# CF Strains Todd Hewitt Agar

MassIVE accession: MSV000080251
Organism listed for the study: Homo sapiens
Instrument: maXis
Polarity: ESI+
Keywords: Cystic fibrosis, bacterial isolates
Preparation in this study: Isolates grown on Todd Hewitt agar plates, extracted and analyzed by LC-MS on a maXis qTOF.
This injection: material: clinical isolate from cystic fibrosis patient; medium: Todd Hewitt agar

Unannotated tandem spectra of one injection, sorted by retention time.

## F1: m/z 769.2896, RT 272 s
{120.0721, 90}; {184.1458, 65}; {213.1046, 95}; {215.1242, 95}; {217.1156, 103}; {226.1040, 100}; {229.1371, 222}; {230.0966, 199}; {244.1077, 78}; {245.0964, 113}; {245.1087, 86}; {263.1166, 109}; {270.1122, 62}; {272.1776, 58}; {279.1413, 70}; {296.1721, 73}; {297.1614, 58}; {298.1960, 88}; {322.0888, 65}; {342.1497, 60}; {344.1458, 121}; {360.1666, 99}; {368.1845, 58}; {383.1977, 121}; {391.1872, 61}; {405.7360, 60}; {417.1750, 63}; {436.6834, 58}; {473.2368, 557}; {474.2432, 109}; {496.2126, 86}; {572.2932, 95}; {573.2990, 70}; {583.2715, 100}; {638.3003, 67}; {769.2890, 999}.

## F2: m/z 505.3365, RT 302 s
{75.0457, 136}; {81.0686, 119}; {84.0451, 136}; {105.0710, 142}; {116.0732, 268}; {128.1132, 102}; {136.0760, 191}; {138.0294, 187}; {140.0806, 123}; {141.1012, 119}; {145.0267, 102}; {145.0507, 132}; {175.0897, 108}; {188.9619, 128}; {224.0532, 151}; {227.1136, 108}; {235.9945, 102}; {259.0957, 187}; {270.1579, 136}; {280.2022, 123}; {285.0983, 123}; {287.1866, 106}; {297.1386, 113}; {300.1067, 119}; {318.9983, 157}; {332.1074, 106}; {348.6655, 115}; {359.1402, 113}; {367.0912, 123}; {395.1901, 149}; {418.2464, 115}; {458.2571, 117}; {460.1366, 138}; {486.3494, 128}; {491.2587, 142}; {505.3353, 999}.

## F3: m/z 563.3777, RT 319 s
{104.0506, 84}; {110.0704, 86}; {118.0843, 77}; {119.0953, 75}; {123.0565, 77}; {157.1065, 86}; {175.9435, 76}; {176.9840, 97}; {228.8936, 75}; {229.1541, 76}; {231.1306, 91}; {233.1235, 97}; {261.1315, 77}; {262.1090, 65}; {283.0378, 70}; {285.0547, 86}; {303.1829, 75}; {309.1465, 89}; {319.1936, 115}; {330.9817, 89}; {341.9976, 94}; {346.9971, 79}; {347.1600, 70}; {356.4365, 87}; {372.1897, 72}; {392.0415, 75}; {395.9555, 76}; {397.1946, 73}; {426.9507, 66}; {429.2993, 72}; {445.6642, 89}; {446.5250, 90}; {456.2813, 90}; {483.9761, 106}; {545.7678, 69}; {563.3815, 999}.

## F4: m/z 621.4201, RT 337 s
{128.9831, 70}; {135.0284, 85}; {140.0687, 75}; {180.1796, 88}; {184.1397, 94}; {185.0120, 87}; {188.2001, 88}; {201.1259, 64}; {224.1007, 79}; {228.0791, 84}; {288.1105, 78}; {289.9148, 67}; {301.9241, 76}; {303.1620, 68}; {312.9872, 68}; {314.1736, 94}; {314.9704, 65}; {325.1163, 84}; {327.9721, 64}; {343.6684, 85}; {345.2106, 122}; {354.0646, 71}; {369.1544, 75}; {370.3470, 78}; {390.8964, 68}; {413.1352, 65}; {419.2265, 68}; {420.1346, 78}; {437.0567, 81}; {457.0074, 75}; {471.3721, 75}; {511.0520, 97}; {527.9657, 75}; {539.9934, 96}; {577.0112, 70}; {621.4172, 999}.

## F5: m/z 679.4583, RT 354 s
{129.1050, 94}; {139.1128, 99}; {167.0432, 57}; {177.0579, 72}; {183.1187, 77}; {185.1662, 73}; {206.0783, 57}; {244.1222, 86}; {278.1360, 60}; {298.1844, 66}; {333.1585, 78}; {348.9807, 64}; {361.9973, 65}; {367.1480, 72}; {373.2371, 59}; {382.9585, 60}; {385.1479, 73}; {386.9837, 81}; {390.0871, 57}; {399.1737, 70}; {415.8467, 90}; {429.2166, 57}; {460.9937, 65}; {465.0959, 68}; {476.9907, 78}; {487.1252, 57}; {513.1843, 87}; {526.4912, 83}; {533.3692, 68}; {537.4861, 79}; {540.0424, 87}; {570.2170, 94}; {585.1478, 69}; {623.0335, 65}; {670.9246, 88}; {679.4586, 999}.

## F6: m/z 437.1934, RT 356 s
{100.9931, 143}; {103.9024, 113}; {105.0894, 80}; {112.9926, 85}; {115.0387, 82}; {123.1225, 139}; {135.0791, 95}; {149.9927, 85}; {165.0556, 121}; {166.0506, 111}; {166.9792, 111}; {170.0008, 87}; {194.9212, 84}; {212.1117, 117}; {214.9381, 106}; {221.9748, 89}; {227.0144, 85}; {237.1315, 106}; {246.2387, 128}; {264.9452, 98}; {275.9651, 102}; {276.9733, 87}; {284.8663, 113}; {287.1272, 113}; {294.9389, 84}; {299.1943, 84}; {302.1311, 100}; {308.9590, 87}; {309.9767, 87}; {324.1775, 121}; {343.1597, 85}; {358.8345, 87}; {417.1894, 108}; {419.2790, 152}; {421.2025, 117}; {437.1910, 999}.

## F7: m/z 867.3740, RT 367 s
{437.1930, 80}; {453.1686, 999}; {454.1717, 208}; {455.1688, 116}.

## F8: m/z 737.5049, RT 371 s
{86.0947, 70}; {116.0817, 85}; {157.1387, 98}; {161.0123, 78}; {161.1284, 68}; {169.0122, 92}; {184.0803, 89}; {218.1501, 106}; {233.1719, 75}; {237.1256, 69}; {240.9675, 93}; {316.1603, 76}; {320.9537, 68}; {323.2978, 115}; {325.9949, 69}; {371.2465, 66}; {437.1964, 323}; {463.0275, 83}; {474.3070, 82}; {478.3288, 82}; {488.3018, 118}; {510.4948, 93}; {552.9660, 83}; {579.0518, 70}; {597.8193, 70}; {606.1987, 76}; {610.4153, 93}; {618.8625, 78}; {644.0227, 73}; {649.0673, 75}; {650.3644, 96}; {672.2743, 75}; {699.0126, 76}; {734.4814, 76}; {735.5485, 79}; {737.5021, 999}.

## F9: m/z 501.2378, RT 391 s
{131.0069, 86}; {164.8972, 96}; {172.9814, 94}; {174.9584, 108}; {184.9766, 80}; {234.1075, 106}; {242.2124, 85}; {289.1026, 99}; {294.0756, 86}; {302.1551, 86}; {306.0586, 128}; {317.1430, 391}; {317.1753, 131}; {318.1535, 88}; {331.2125, 80}; {333.1110, 89}; {334.8221, 85}; {334.8766, 118}; {334.9603, 93}; {335.1520, 999}; {335.2004, 99}; {336.1569, 205}; {351.2195, 80}; {353.1628, 678}; {354.1696, 195}; {354.2162, 108}; {355.1707, 98}; {357.0779, 116}; {357.1633, 114}; {382.1027, 81}; {392.1821, 101}; {407.1802, 104}; {409.1887, 595}; {410.1934, 212}; {410.2253, 93}; {477.2029, 83}.

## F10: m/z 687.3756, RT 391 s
{294.1983, 31}; {312.1573, 32}; {317.1439, 59}; {323.1531, 41}; {335.1556, 291}; {336.1587, 58}; {337.1664, 31}; {353.1630, 210}; {354.1650, 48}; {388.3257, 30}; {405.0210, 32}; {409.1896, 999}; {410.1934, 259}; {411.1917, 62}; {427.1059, 34}; {595.3288, 34}; {617.2656, 32}.

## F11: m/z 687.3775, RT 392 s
{317.1447, 122}; {318.1418, 55}; {335.1545, 260}; {335.6517, 31}; {336.1563, 90}; {345.3170, 31}; {348.3008, 33}; {353.1623, 117}; {354.1687, 55}; {409.1899, 999}; {409.2491, 43}; {410.1943, 213}; {411.1963, 77}; {595.3232, 60}; {596.3494, 30}.

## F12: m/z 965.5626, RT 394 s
{86.8823, 72}; {135.9863, 84}; {247.0223, 90}; {293.1424, 70}; {301.1781, 92}; {344.1510, 66}; {368.8180, 68}; {369.1388, 72}; {402.0740, 65}; {409.1898, 999}; {410.1935, 223}; {410.2549, 93}; {438.3164, 74}; {461.0915, 140}; {502.1076, 90}; {521.2039, 84}; {530.2972, 81}; {586.0710, 86}; {594.7946, 129}; {595.3395, 83}; {597.3475, 79}; {624.1599, 111}; {631.0324, 99}; {638.3041, 92}; {651.1399, 66}; {670.0182, 95}; {686.0646, 90}; {687.3839, 99}; {688.4025, 81}; {722.2915, 72}; {733.2907, 70}; {757.0364, 84}; {772.3790, 111}; {834.1856, 88}; {877.0784, 97}; {885.0206, 83}.

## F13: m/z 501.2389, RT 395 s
{62.0030, 104}; {131.0001, 72}; {151.0096, 95}; {176.0804, 84}; {207.0038, 72}; {222.0873, 96}; {242.0794, 72}; {242.9314, 72}; {246.1451, 92}; {247.1347, 81}; {249.0730, 89}; {252.8836, 77}; {262.1761, 78}; {268.0280, 83}; {279.0946, 83}; {317.1444, 184}; {317.3736, 81}; {318.1427, 152}; {319.2498, 84}; {323.1561, 143}; {327.1514, 108}; {335.1541, 999}; {335.2151, 116}; {336.1599, 257}; {337.1870, 77}; {353.1658, 352}; {353.2118, 80}; {354.1534, 80}; {379.1010, 74}; {405.1971, 74}; {409.1869, 427}; {410.1874, 114}; {411.1895, 77}; {457.2661, 86}; {461.2152, 104}; {486.3178, 81}.

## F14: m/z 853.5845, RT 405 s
{110.0369, 134}; {175.1295, 153}; {175.1558, 116}; {211.0476, 130}; {257.0196, 134}; {305.9788, 123}; {360.1953, 113}; {379.2328, 169}; {420.0691, 118}; {450.9544, 102}; {459.0450, 136}; {486.1690, 109}; {525.2737, 113}; {530.2333, 120}; {531.1175, 155}; {532.1255, 104}; {543.1788, 111}; {551.0322, 120}; {573.3017, 95}; {616.9845, 92}; {646.0319, 92}; {654.6754, 146}; {669.0884, 111}; {680.2558, 83}; {699.0702, 90}; {699.1964, 109}; {703.8824, 102}; {754.1733, 102}; {759.2754, 92}; {760.2288, 127}; {796.0153, 102}; {803.9318, 90}; {809.1370, 141}; {851.0295, 97}; {851.4645, 102}; {853.5857, 999}.

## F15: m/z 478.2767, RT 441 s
{64.0052, 130}; {86.1003, 179}; {109.0257, 155}; {119.0928, 121}; {149.0154, 130}; {151.0070, 121}; {164.9814, 141}; {168.0030, 152}; {175.0346, 124}; {179.1066, 152}; {182.9517, 116}; {188.0661, 182}; {202.9112, 116}; {213.0854, 99}; {222.1108, 119}; {246.1449, 127}; {260.1263, 108}; {273.0303, 135}; {273.1453, 110}; {292.1831, 124}; {306.1141, 116}; {330.0159, 144}; {366.1653, 141}; {397.0867, 138}; {406.2059, 116}; {419.2460, 124}; {420.2479, 105}; {422.2192, 119}; {423.2240, 149}; {435.2375, 110}; {460.2676, 113}; {462.3256, 121}; {475.2635, 124}; {475.2939, 124}; {476.2348, 155}; {478.2790, 999}.

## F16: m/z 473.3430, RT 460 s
{106.9681, 133}; {121.1036, 148}; {135.0038, 90}; {154.0883, 107}; {171.1144, 81}; {175.0319, 69}; {176.0670, 75}; {190.1711, 105}; {202.1021, 101}; {213.0767, 141}; {219.1787, 116}; {223.8563, 101}; {225.0744, 165}; {234.1469, 105}; {241.0658, 139}; {241.7886, 92}; {249.0257, 99}; {251.0438, 109}; {258.9734, 77}; {267.8748, 126}; {271.1580, 84}; {281.0406, 75}; {281.1339, 114}; {286.2870, 92}; {299.1046, 139}; {302.1412, 71}; {323.1722, 101}; {345.0142, 101}; {361.1613, 84}; {372.7029, 114}; {374.2242, 118}; {380.9299, 92}; {430.2833, 92}; {470.2454, 105}; {471.7770, 88}; {473.3428, 999}.

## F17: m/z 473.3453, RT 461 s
{81.0775, 101}; {95.0830, 145}; {123.0851, 107}; {161.1360, 103}; {165.0890, 80}; {176.0647, 114}; {189.8673, 101}; {197.0476, 159}; {211.0622, 105}; {213.0771, 141}; {214.8800, 89}; {215.0519, 121}; {217.1179, 145}; {233.0809, 121}; {234.8780, 114}; {235.8234, 98}; {255.2127, 107}; {256.9465, 103}; {279.0684, 110}; {283.0476, 101}; {285.9917, 87}; {288.9273, 96}; {292.9011, 125}; {306.0068, 92}; {307.1833, 110}; {313.2229, 83}; {316.0721, 125}; {322.7299, 92}; {346.0495, 98}; {362.2130, 85}; {367.8074, 114}; {382.1537, 92}; {415.3038, 101}; {416.3416, 83}; {457.3560, 103}; {473.3441, 999}.

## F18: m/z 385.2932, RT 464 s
{79.0533, 62}; {81.0721, 52}; {95.0888, 107}; {98.9776, 86}; {115.0388, 43}; {122.0528, 66}; {123.0431, 42}; {135.0006, 56}; {172.9528, 53}; {183.8888, 66}; {191.0991, 55}; {206.0269, 85}; {212.0973, 65}; {214.0735, 67}; {220.7977, 86}; {245.0144, 70}; {257.1344, 42}; {267.1956, 46}; {295.1814, 47}; {324.3237, 305}; {324.3960, 163}; {325.3356, 66}; {326.3323, 38}; {327.0725, 57}; {355.1350, 43}; {383.2307, 70}; {383.2813, 66}; {385.2902, 999}.

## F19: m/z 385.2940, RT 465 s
{71.9645, 62}; {74.0280, 65}; {82.9480, 56}; {95.0870, 73}; {102.0930, 70}; {112.9906, 63}; {142.9990, 60}; {152.0916, 70}; {176.9232, 49}; {194.1065, 43}; {202.9174, 38}; {204.9301, 43}; {213.0599, 70}; {214.1494, 66}; {219.0733, 41}; {244.8654, 34}; {254.2738, 56}; {285.3166, 51}; {289.0966, 37}; {304.0420, 43}; {314.8930, 81}; {324.3261, 226}; {325.3279, 109}; {326.3112, 76}; {327.0945, 63}; {333.1734, 51}; {338.2216, 52}; {341.1967, 76}; {363.8837, 32}; {380.9115, 43}; {381.6607, 43}; {383.2196, 56}; {385.2915, 999}.

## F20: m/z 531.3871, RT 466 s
{82.9444, 79}; {137.1318, 119}; {167.0334, 75}; {194.0206, 92}; {200.9601, 79}; {218.1504, 90}; {225.2212, 121}; {238.1371, 100}; {244.8716, 98}; {250.1539, 102}; {259.0381, 77}; {262.1477, 127}; {278.1429, 82}; {282.8706, 100}; {296.0055, 88}; {296.2108, 92}; {313.9800, 102}; {318.0227, 96}; {325.2205, 75}; {334.7974, 71}; {334.9902, 77}; {336.0388, 77}; {365.1921, 242}; {366.2011, 81}; {378.2159, 77}; {379.2102, 67}; {411.5048, 96}; {438.7627, 94}; {441.2312, 86}; {455.9460, 102}; {470.3329, 73}; {472.2695, 109}; {504.6776, 82}; {506.3671, 73}; {529.3282, 75}; {531.3900, 999}.

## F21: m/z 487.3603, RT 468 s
{155.9745, 77}; {177.0841, 101}; {179.0231, 118}; {186.9855, 77}; {209.1170, 110}; {221.1018, 92}; {235.1245, 83}; {244.9395, 96}; {245.1231, 94}; {250.1533, 120}; {262.1438, 118}; {267.0200, 114}; {274.1254, 79}; {275.1367, 96}; {278.1853, 81}; {284.1855, 101}; {285.1145, 123}; {299.1907, 99}; {299.8857, 96}; {318.2701, 105}; {335.2186, 138}; {338.9487, 96}; {352.2448, 136}; {353.2902, 105}; {358.0665, 85}; {371.9972, 66}; {375.1935, 96}; {376.2498, 101}; {389.7255, 57}; {417.9609, 88}; {428.2776, 90}; {458.4400, 61}; {464.0456, 79}; {481.3198, 66}; {484.3951, 85}; {487.3619, 999}.

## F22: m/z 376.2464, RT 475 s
{91.0559, 74}; {93.0566, 81}; {108.0772, 89}; {109.1026, 69}; {114.0749, 65}; {131.0046, 89}; {135.1645, 63}; {136.1102, 155}; {136.1532, 136}; {143.0892, 68}; {145.0504, 76}; {150.0973, 71}; {152.8792, 74}; {155.0845, 73}; {170.0318, 98}; {173.1959, 65}; {176.1146, 109}; {188.8249, 88}; {191.0632, 73}; {203.0874, 99}; {204.1035, 93}; {205.1004, 101}; {207.1125, 83}; {213.2393, 99}; {224.1123, 88}; {225.7551, 121}; {263.1394, 65}; {264.1216, 428}; {265.1215, 136}; {306.6884, 66}; {314.2049, 101}; {316.2266, 207}; {317.2279, 79}; {343.2185, 68}; {360.8669, 66}; {376.2444, 999}.

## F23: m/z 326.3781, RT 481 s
{137.0104, 92}; {184.0801, 129}; {184.2064, 82}; {186.2238, 334}; {239.1223, 68}; {289.9516, 92}; {310.3441, 76}; {326.3817, 999}.

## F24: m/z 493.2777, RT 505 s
{118.8586, 152}; {137.0597, 189}; {139.0794, 350}; {140.0790, 217}; {146.0791, 149}; {165.0524, 161}; {167.0690, 999}; {176.0195, 168}; {183.0669, 652}; {185.0790, 807}; {186.0840, 202}; {201.0747, 189}; {204.8015, 149}; {237.1129, 149}; {249.1072, 248}; {251.0450, 484}; {251.0941, 189}; {252.0459, 158}; {264.1559, 168}; {267.0815, 149}; {307.1059, 714}; {308.1290, 220}; {309.1055, 251}; {321.1313, 158}; {325.0869, 171}; {363.1705, 400}; {364.1808, 205}; {379.2093, 202}; {381.1538, 168}; {383.1670, 161}; {384.2270, 168}; {419.2401, 295}; {420.2540, 180}; {433.2589, 239}; {435.2721, 329}; {493.2770, 406}.

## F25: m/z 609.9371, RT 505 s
{105.1237, 364}; {108.0833, 500}; {117.0924, 466}; {133.1039, 439}; {136.0765, 344}; {157.1085, 472}; {158.1218, 324}; {175.1300, 661}; {176.1329, 446}; {179.0656, 331}; {186.1212, 364}; {190.9449, 432}; {206.1407, 425}; {233.1831, 338}; {235.1914, 324}; {262.0696, 412}; {273.1880, 621}; {278.8951, 338}; {302.2033, 371}; {326.1487, 419}; {348.2451, 324}; {353.2646, 999}; {369.1742, 324}; {389.2482, 446}; {420.2350, 479}; {421.2351, 344}; {505.3341, 391}; {506.3387, 486}; {527.3846, 324}; {549.2643, 338}; {561.3454, 533}; {585.2910, 331}; {601.9080, 331}; {605.5126, 371}; {607.3453, 331}; {608.3550, 338}.

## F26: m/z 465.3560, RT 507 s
{85.0669, 137}; {102.0929, 142}; {123.1195, 151}; {137.1293, 135}; {154.0837, 156}; {159.0760, 140}; {164.9409, 144}; {177.1188, 95}; {184.9445, 95}; {190.9756, 130}; {198.0843, 154}; {214.0823, 111}; {221.1436, 95}; {223.2059, 88}; {251.1640, 149}; {263.1559, 128}; {271.0603, 114}; {283.1146, 88}; {283.2317, 88}; {289.9318, 116}; {303.2313, 128}; {307.2043, 116}; {311.2918, 279}; {312.3089, 154}; {328.3251, 199}; {355.0791, 151}; {361.2561, 114}; {366.9692, 107}; {368.3522, 544}; {394.3644, 83}; {395.3781, 104}; {410.1668, 130}; {462.2838, 118}; {463.2973, 111}; {463.3315, 102}; {465.3534, 999}.

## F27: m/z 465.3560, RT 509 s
{109.9953, 36}; {115.9640, 51}; {123.1204, 60}; {175.0337, 60}; {182.9521, 36}; {195.1241, 66}; {199.1293, 45}; {212.2307, 47}; {229.0379, 34}; {248.1330, 51}; {299.1603, 53}; {307.9016, 37}; {308.0830, 44}; {308.2017, 63}; {311.2971, 178}; {323.2373, 46}; {328.3179, 48}; {352.2155, 40}; {353.2288, 157}; {353.2684, 33}; {354.2293, 65}; {368.3535, 159}; {368.4021, 36}; {369.3457, 36}; {369.4181, 39}; {375.8419, 37}; {394.3798, 40}; {395.3820, 45}; {412.4205, 42}; {423.0205, 49}; {445.3326, 49}; {458.8410, 54}; {461.9292, 40}; {462.3180, 35}; {463.3308, 51}; {465.3557, 999}.

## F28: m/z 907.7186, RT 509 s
{87.0474, 42}; {95.9593, 46}; {117.0798, 41}; {136.0073, 46}; {285.0143, 30}; {329.2010, 44}; {355.6825, 32}; {375.2794, 49}; {409.8529, 45}; {427.7725, 31}; {463.2093, 31}; {463.3102, 35}; {464.2692, 39}; {465.0062, 34}; {465.3555, 999}; {465.4201, 63}; {466.3636, 234}; {467.3657, 107}; {469.3933, 43}; {489.0184, 41}; {519.2594, 47}; {520.2565, 37}; {536.2658, 32}; {574.5071, 37}; {608.2713, 36}; {670.9868, 33}; {740.0956, 35}; {770.3096, 33}.

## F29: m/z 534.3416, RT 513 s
{56.0429, 80}; {187.9876, 55}; {217.0391, 60}; {219.1734, 54}; {222.1096, 88}; {223.1169, 65}; {243.1017, 46}; {251.0476, 72}; {261.1444, 51}; {278.0932, 40}; {284.0756, 48}; {300.1309, 43}; {361.1472, 43}; {363.1758, 50}; {387.1993, 53}; {389.2674, 50}; {421.1870, 57}; {422.2162, 147}; {422.7877, 44}; {423.2133, 60}; {423.2538, 42}; {436.2761, 57}; {441.2275, 51}; {449.1081, 59}; {465.3624, 43}; {467.3672, 41}; {468.2013, 45}; {475.3126, 58}; {475.3819, 50}; {478.2764, 55}; {497.4156, 53}; {509.3148, 46}; {526.0768, 48}; {532.4000, 59}; {532.4704, 42}; {534.3426, 999}.

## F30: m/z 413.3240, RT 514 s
{84.0797, 61}; {85.0833, 94}; {99.1180, 75}; {100.1200, 78}; {109.1089, 61}; {121.0666, 57}; {129.1004, 102}; {131.0821, 73}; {145.0457, 73}; {145.0984, 71}; {181.0184, 67}; {181.1200, 54}; {185.1336, 60}; {186.1114, 63}; {186.1331, 73}; {202.1109, 79}; {204.1309, 82}; {215.1510, 84}; {251.0489, 83}; {266.0725, 76}; {283.8005, 63}; {284.0986, 61}; {290.1889, 65}; {299.2587, 116}; {300.2544, 63}; {300.2820, 60}; {301.1127, 56}; {315.2843, 73}; {327.0294, 54}; {327.0795, 61}; {329.0853, 83}; {329.3306, 75}; {340.3210, 63}; {371.2311, 60}; {393.2658, 63}; {413.3261, 999}.
